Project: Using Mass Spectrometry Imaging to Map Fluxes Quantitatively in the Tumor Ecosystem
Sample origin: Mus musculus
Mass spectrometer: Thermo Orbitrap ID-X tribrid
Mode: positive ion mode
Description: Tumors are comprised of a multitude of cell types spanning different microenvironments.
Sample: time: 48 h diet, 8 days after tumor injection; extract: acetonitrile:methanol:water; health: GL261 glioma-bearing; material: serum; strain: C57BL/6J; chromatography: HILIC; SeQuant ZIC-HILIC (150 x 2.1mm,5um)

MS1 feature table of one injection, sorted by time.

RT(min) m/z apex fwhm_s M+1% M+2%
14.23 133.076 2.8e3 18 - -
14.26 252.883 1.2e5 14 - -
14.26 274.865 8.8e4 18 - -
14.26 290.839 5.2e4 14 - -
14.26 312.821 5.0e4 14 - -
14.26 328.795 2.2e4 11 - -
14.26 350.777 2.2e4 11 - -
14.26 176.966 1.8e4 20 - -
14.26 292.837 1.4e4 11 - -
14.26 314.819 1.3e4 11 - -
14.26 510.766 1.2e4 16 - -
14.26 276.863 1.1e4 16 - -
14.26 297.922 1.1e4 18 - -
14.26 526.740 1.1e4 11 - -
14.26 312.862 1.1e4 16 - -
14.26 273.922 1.0e4 18 - -
14.26 334.844 8.8e3 18 - -
14.26 315.933 7.8e3 14 - -
14.26 409.271 6.0e3 18 - -
14.26 548.723 5.4e3 9 - -
14.26 330.793 5.2e3 9 - -
14.26 234.872 4.1e3 9 - -
14.30 428.847 2.7e4 16 - -
14.30 488.785 1.7e4 14 - -
14.30 254.881 1.3e4 18 - -
14.30 466.803 1.3e4 11 - -
14.30 494.793 9.7e3 18 - -
14.30 664.748 7.4e3 9 - -
14.34 214.927 8.5e4 20 - -
14.34 450.829 3.1e4 16 - -
14.34 472.811 1.9e4 18 - -
14.34 296.888 1.4e4 25 - -
14.34 626.793 1.0e4 14 - -
14.34 452.805 7.1e3 14 - -
14.34 604.811 5.9e3 9 - -
14.34 312.850 5.6e3 9 - -
14.34 686.730 5.5e3 9 - -
14.34 452.827 3.9e3 11 - -
14.34 196.126 3.6e3 20 - -
14.34 148.087 3.3e3 27 - -
